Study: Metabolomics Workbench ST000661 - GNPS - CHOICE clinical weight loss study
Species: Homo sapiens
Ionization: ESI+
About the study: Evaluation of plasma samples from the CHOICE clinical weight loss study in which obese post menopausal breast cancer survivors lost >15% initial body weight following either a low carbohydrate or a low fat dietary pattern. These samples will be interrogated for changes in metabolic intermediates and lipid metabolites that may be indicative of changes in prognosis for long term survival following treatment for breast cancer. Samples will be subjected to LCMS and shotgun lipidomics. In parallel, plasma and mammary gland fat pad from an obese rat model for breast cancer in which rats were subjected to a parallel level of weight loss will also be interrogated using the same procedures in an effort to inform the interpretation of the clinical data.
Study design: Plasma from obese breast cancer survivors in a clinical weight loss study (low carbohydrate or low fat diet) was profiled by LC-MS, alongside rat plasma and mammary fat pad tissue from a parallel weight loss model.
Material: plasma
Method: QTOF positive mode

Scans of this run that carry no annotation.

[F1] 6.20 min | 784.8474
{"peaks": {"86.0988": 20, "125.0006": 49, "184.0742": 999, "185.0771": 407, "186.0783": 169, "782.0835": 96}}

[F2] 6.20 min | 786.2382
{"peaks": {"125.0004": 54, "184.0736": 999, "185.0774": 420, "186.0776": 257, "546.3781": 30, "784.5780": 401}}

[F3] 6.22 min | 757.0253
{"peaks": {"184.0737": 999, "185.0754": 41}}

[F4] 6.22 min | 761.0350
{"peaks": {"86.0990": 22, "125.0008": 47, "184.0746": 999, "185.0773": 307, "186.0787": 120, "758.1725": 37}}

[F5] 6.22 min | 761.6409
{"peaks": {"125.0009": 31, "184.0745": 999, "185.0778": 439, "186.0786": 331, "187.0816": 42, "759.1625": 49}}

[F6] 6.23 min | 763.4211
{"peaks": {"124.9983": 46, "127.0053": 23, "184.0737": 999, "185.0779": 359, "186.0805": 359, "187.0777": 65, "500.3518": 30, "623.5082": 193, "761.5589": 94, "761.5871": 278}}

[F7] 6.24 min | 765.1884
{"peaks": {"623.5038": 999, "624.5090": 278}}

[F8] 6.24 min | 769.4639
{"peaks": {"184.0728": 999, "185.0799": 215, "462.2865": 243, "502.3292": 240, "623.4932": 169, "627.5240": 636, "758.5530": 140, "758.5775": 171, "761.5739": 467, "761.6011": 78}}

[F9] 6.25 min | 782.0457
{"peaks": {"124.9984": 26, "184.0737": 999, "598.4879": 97, "722.4756": 114, "758.5836": 22, "763.6257": 34, "780.1000": 25, "782.0416": 29}}

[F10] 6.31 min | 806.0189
{"peaks": {"146.9847": 55, "184.0736": 999, "185.0795": 124, "601.5236": 75, "746.4984": 250, "747.5798": 292, "784.5686": 85, "784.5886": 192, "784.6152": 406, "785.5923": 363, "786.5867": 86}}

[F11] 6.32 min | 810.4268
{"peaks": {"125.0008": 31, "184.0734": 999, "185.0762": 268, "186.0782": 81, "808.0298": 34}}

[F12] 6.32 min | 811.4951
{"peaks": {"124.9992": 33, "184.0731": 999, "185.0766": 325, "186.0781": 198, "187.0802": 31}}

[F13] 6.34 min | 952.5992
{"peaks": {"184.0744": 126, "758.5699": 999, "952.5964": 219}}

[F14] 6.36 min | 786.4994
{"peaks": {"125.0000": 41, "184.0739": 999, "185.0767": 269, "186.0779": 97, "784.0888": 36, "784.5840": 55}}

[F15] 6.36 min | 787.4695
{"peaks": {"184.0737": 999, "185.0767": 404, "186.0778": 226}}

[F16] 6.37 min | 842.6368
{"peaks": {"184.0734": 230, "659.5014": 33, "783.4918": 43, "784.5844": 999, "842.6252": 407}}

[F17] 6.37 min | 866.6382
{"peaks": {"184.0743": 230, "502.3315": 26, "806.5466": 37, "808.5830": 999, "808.6519": 20, "808.8798": 20, "866.6443": 180}}

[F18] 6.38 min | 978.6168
{"peaks": {"184.0731": 119, "784.5843": 999, "978.6107": 148}}

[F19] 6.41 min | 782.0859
{"peaks": {"124.9996": 23, "184.0737": 999}}

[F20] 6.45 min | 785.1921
{"peaks": {"86.0982": 29, "125.0008": 52, "184.0742": 999, "782.0989": 27}}

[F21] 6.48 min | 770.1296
{"peaks": {"125.0010": 134, "166.0636": 27, "184.0735": 999, "185.0772": 102, "186.0771": 77, "713.5987": 87, "740.5609": 31}}

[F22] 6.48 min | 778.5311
{"peaks": {"184.0733": 151, "579.5337": 806, "637.5170": 999}}

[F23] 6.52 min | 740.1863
{"peaks": {"86.0966": 34, "125.0011": 129, "184.0745": 999, "185.0751": 27, "496.3339": 76, "551.4974": 28, "734.5802": 178}}

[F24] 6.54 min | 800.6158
{"peaks": {"124.9999": 6, "184.0731": 216, "185.0765": 34, "186.0772": 20, "579.5300": 13, "659.5067": 6, "742.5728": 317, "768.5978": 7, "772.5862": 6, "798.0615": 9, "800.6061": 999}}

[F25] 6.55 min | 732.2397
{"peaks": {"124.9989": 31, "165.0912": 22, "184.0727": 999, "185.0763": 37, "713.5956": 37}}

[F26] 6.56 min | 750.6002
{"peaks": {"184.0733": 193, "266.2819": 56, "280.2741": 54, "364.2612": 361, "365.2633": 456, "366.2677": 218, "385.2726": 466, "386.2773": 999, "387.2803": 757, "607.5446": 69, "608.5178": 54, "609.5182": 569, "732.5347": 53, "750.5953": 657}}

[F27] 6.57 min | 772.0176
{"peaks": {"86.0984": 24, "124.9990": 74, "184.0729": 999, "185.0769": 200, "186.0773": 114, "760.5836": 28, "768.5907": 172}}

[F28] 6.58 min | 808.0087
{"peaks": {"125.0020": 60, "184.0725": 999, "185.0760": 27, "506.3479": 35, "624.4976": 25, "789.6325": 44, "792.5925": 87, "792.6144": 38}}

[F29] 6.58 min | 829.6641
{"peaks": {"124.9980": 60, "184.0722": 985, "770.4754": 37, "771.5898": 25, "810.5950": 136, "810.6237": 38, "829.6730": 999}}

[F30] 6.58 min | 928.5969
{"peaks": {"184.0698": 156, "734.5729": 999, "734.6135": 38, "928.6027": 436}}

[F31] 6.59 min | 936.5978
{"peaks": {"184.0732": 95, "601.5080": 25, "742.5728": 999, "936.5914": 404}}

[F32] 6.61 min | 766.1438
{"peaks": {"125.0013": 237, "166.0629": 94, "184.0747": 944, "184.8560": 97, "184.9688": 43, "186.9280": 54, "341.3098": 41, "478.3351": 80, "496.3381": 103, "577.5206": 102, "580.5401": 144, "625.5182": 210, "625.5536": 40, "760.5849": 999}}

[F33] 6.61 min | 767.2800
{"peaks": {"162.9533": 25, "184.0744": 585, "185.0784": 75, "340.2973": 36, "341.3078": 131, "342.3020": 36, "581.5477": 62, "625.5168": 767, "626.5256": 999, "629.9627": 32}}

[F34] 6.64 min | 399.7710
{"peaks": {"125.0011": 21, "295.1901": 162, "321.2108": 999, "399.7733": 76}}

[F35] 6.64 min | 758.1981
{"peaks": {"86.0984": 24, "125.0001": 38, "184.0731": 999, "739.5977": 23, "755.2196": 21}}

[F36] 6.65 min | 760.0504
{"peaks": {"125.0009": 73, "184.0734": 999, "185.0757": 180, "186.0776": 60, "741.6223": 23, "758.1793": 63, "758.2208": 20}}

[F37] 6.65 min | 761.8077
{"peaks": {"86.0986": 47, "125.0002": 119, "166.0625": 25, "184.0731": 999, "184.8558": 81, "184.9658": 65, "185.0748": 337, "185.8230": 33, "496.3383": 36, "497.3428": 52, "505.3463": 25, "578.5215": 31, "759.1752": 197}}

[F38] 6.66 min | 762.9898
{"peaks": {"86.0981": 24, "125.0002": 53, "184.0737": 999, "185.0764": 314, "186.0778": 123, "760.1709": 39}}

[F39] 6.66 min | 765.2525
{"peaks": {"87.0987": 20, "124.9991": 85, "184.0732": 999, "185.0764": 465, "185.9764": 22, "186.0760": 334, "187.0817": 95, "579.5331": 667, "579.5638": 52, "580.5333": 310, "762.5872": 119, "762.6470": 59, "763.5861": 210}}

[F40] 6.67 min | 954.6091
{"peaks": {"184.0731": 124, "760.5851": 999, "954.6115": 184}}

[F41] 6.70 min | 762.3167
{"peaks": {"86.0977": 25, "125.0000": 53, "184.0727": 999, "185.0759": 224, "186.0765": 43, "759.1826": 21}}

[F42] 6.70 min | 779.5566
{"peaks": {"146.9820": 90, "184.0738": 378, "185.0750": 154, "478.3261": 424, "504.3404": 673, "577.5126": 170, "596.5372": 952, "636.5351": 89, "636.5555": 80, "638.5547": 744, "638.5753": 143, "720.5210": 999, "720.5444": 511, "760.5837": 117}}

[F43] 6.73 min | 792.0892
{"peaks": {"184.0741": 999, "185.0799": 87, "186.0744": 41, "186.0875": 37, "606.5703": 22, "650.5151": 23, "651.5204": 139, "732.5148": 49, "780.5958": 42}}

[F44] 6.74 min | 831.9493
{"peaks": {"86.0992": 30, "125.0019": 40, "184.0734": 999, "185.0761": 177, "186.0760": 70, "648.5711": 135, "772.5533": 44, "786.5999": 59, "810.6045": 458, "810.6299": 45, "811.5237": 30, "811.5832": 96, "811.6112": 352, "828.9781": 46}}

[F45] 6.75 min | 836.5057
{"peaks": {"125.0004": 32, "184.0744": 999, "185.0772": 145, "186.0781": 51, "833.9656": 24, "834.6000": 32}}

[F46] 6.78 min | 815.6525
{"peaks": {"125.0005": 106, "184.0741": 602, "184.8548": 31, "185.0764": 100, "186.0793": 97, "187.0785": 29, "463.3405": 22, "506.3595": 55, "524.3667": 34, "544.3352": 23, "627.5310": 43, "759.5668": 32, "810.3611": 22, "810.5873": 999}}

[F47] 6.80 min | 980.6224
{"peaks": {"184.0733": 126, "786.5989": 999, "980.6270": 185}}

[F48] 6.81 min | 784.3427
{"peaks": {"125.0029": 42, "184.0724": 999, "185.0719": 46}}

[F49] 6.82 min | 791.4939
{"peaks": {"71.0760": 53, "184.0717": 999, "185.0774": 334, "186.0785": 510, "187.0723": 43, "187.0805": 128, "187.0979": 64, "188.0788": 86, "606.5553": 58}}

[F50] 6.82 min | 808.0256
{"peaks": {"125.0043": 46, "184.0733": 999, "184.0935": 37, "185.0782": 37, "786.5670": 77, "786.5998": 289, "786.6422": 270, "787.5784": 77, "787.6157": 496, "788.6176": 270}}

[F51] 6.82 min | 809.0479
{"peaks": {"146.9825": 99, "184.0731": 999, "263.2390": 46, "465.2344": 77, "603.5432": 218, "625.5145": 777, "626.5287": 71, "747.1191": 58, "749.5086": 660, "749.5560": 97, "787.6078": 100, "788.6394": 60, "806.0338": 61, "806.0788": 61}}

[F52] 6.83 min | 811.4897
{"peaks": {"125.0002": 42, "184.0738": 999, "185.0763": 200, "809.0255": 69}}

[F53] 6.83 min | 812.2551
{"peaks": {"86.0987": 25, "125.0001": 53, "184.0731": 999, "185.0764": 165}}

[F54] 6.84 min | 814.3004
{"peaks": {"86.0966": 40, "125.0002": 81, "127.0020": 48, "184.0731": 999, "185.0758": 381, "186.0774": 238, "187.0770": 25, "502.3245": 61, "503.3263": 58, "811.6160": 26}}

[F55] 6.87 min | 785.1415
{"peaks": {"125.0019": 43, "184.0733": 999, "185.0761": 58, "782.1074": 24}}

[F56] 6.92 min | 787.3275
{"peaks": {"125.0006": 53, "184.0737": 999, "185.0766": 116, "785.1091": 47}}

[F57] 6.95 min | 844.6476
{"peaks": {"184.0735": 198, "786.6005": 999}}

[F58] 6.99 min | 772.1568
{"peaks": {"86.0973": 35, "124.9991": 51, "184.0741": 999, "185.0812": 23, "341.3053": 144, "627.5313": 311, "629.5496": 67, "630.5515": 40, "753.6363": 25, "769.2001": 25}}

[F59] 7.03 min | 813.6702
{"peaks": {"86.0988": 28, "125.0009": 77, "184.0744": 999, "185.0766": 355, "524.3723": 20, "525.3743": 26, "811.0431": 175}}

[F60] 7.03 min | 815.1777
{"peaks": {"86.0981": 21, "125.0009": 82, "184.0739": 999, "185.0768": 315, "186.0793": 91, "525.3822": 27, "812.0527": 54, "813.6165": 482}}
